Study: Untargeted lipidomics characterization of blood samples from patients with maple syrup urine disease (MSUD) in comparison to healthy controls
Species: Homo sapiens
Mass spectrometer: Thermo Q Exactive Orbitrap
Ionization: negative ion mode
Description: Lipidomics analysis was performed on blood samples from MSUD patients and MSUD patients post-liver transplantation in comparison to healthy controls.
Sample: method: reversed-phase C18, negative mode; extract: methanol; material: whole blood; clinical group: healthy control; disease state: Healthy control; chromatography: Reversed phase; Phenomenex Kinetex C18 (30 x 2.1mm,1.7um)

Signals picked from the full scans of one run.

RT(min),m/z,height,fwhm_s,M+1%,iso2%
0.29,608.8350,1.1e5,6,-,-
0.31,924.8339,2.7e5,4,-,-
0.31,540.9129,2.7e5,5,-,-
0.31,796.9076,2.6e5,5,-,-
0.31,672.8379,2.5e5,4,-,-
0.31,376.9066,2.4e5,5,-,-
0.31,588.8344,2.3e5,5,-,-
0.31,420.9331,2.3e5,7,-,-
0.31,646.7936,2.2e5,5,-,-
0.31,227.1010,2.1e5,10,-,-
0.31,369.2287,2.0e5,6,-,-
0.31,720.8940,1.9e5,5,-,-
0.31,458.9099,1.9e5,5,-,-
0.31,474.8838,1.9e5,5,-,-
0.31,712.8235,1.9e5,5,-,-
0.31,818.8716,1.8e5,5,-,-
0.31,278.9293,1.7e5,6,-,-
0.31,622.9162,1.6e5,5,-,-
0.31,243.0752,1.6e5,9,-,-
0.31,322.9557,1.5e5,7,-,-
0.31,360.9327,1.5e5,5,-,-
0.31,632.8176,1.4e5,6,-,-
0.31,664.9842,1.3e5,5,-,-
0.31,213.0852,1.2e5,9,-,-
0.31,365.1973,1.2e5,9,-,-
0.31,185.1176,1.1e5,5,-,-
0.31,502.9358,1.1e5,5,-,-
0.31,436.9066,9.7e4,5,-,-
0.31,536.9219,9.3e4,5,-,-
0.33,141.0190,2.0e5,6,-,-
0.33,465.1899,1.7e5,4,-,-
0.33,411.2389,8.9e4,4,-,-
0.33,590.2741,7.8e4,7,-,-
0.35,393.2287,1.5e5,11,-,-
0.35,449.2175,1.1e5,7,-,-
0.35,325.2024,7.8e4,7,-,-
0.35,381.0061,7.1e4,6,-,-
0.35,626.3318,6.8e4,4,-,-
0.36,136.0391,1.3e5,5,-,-
0.36,592.2898,1.2e5,12,-,-
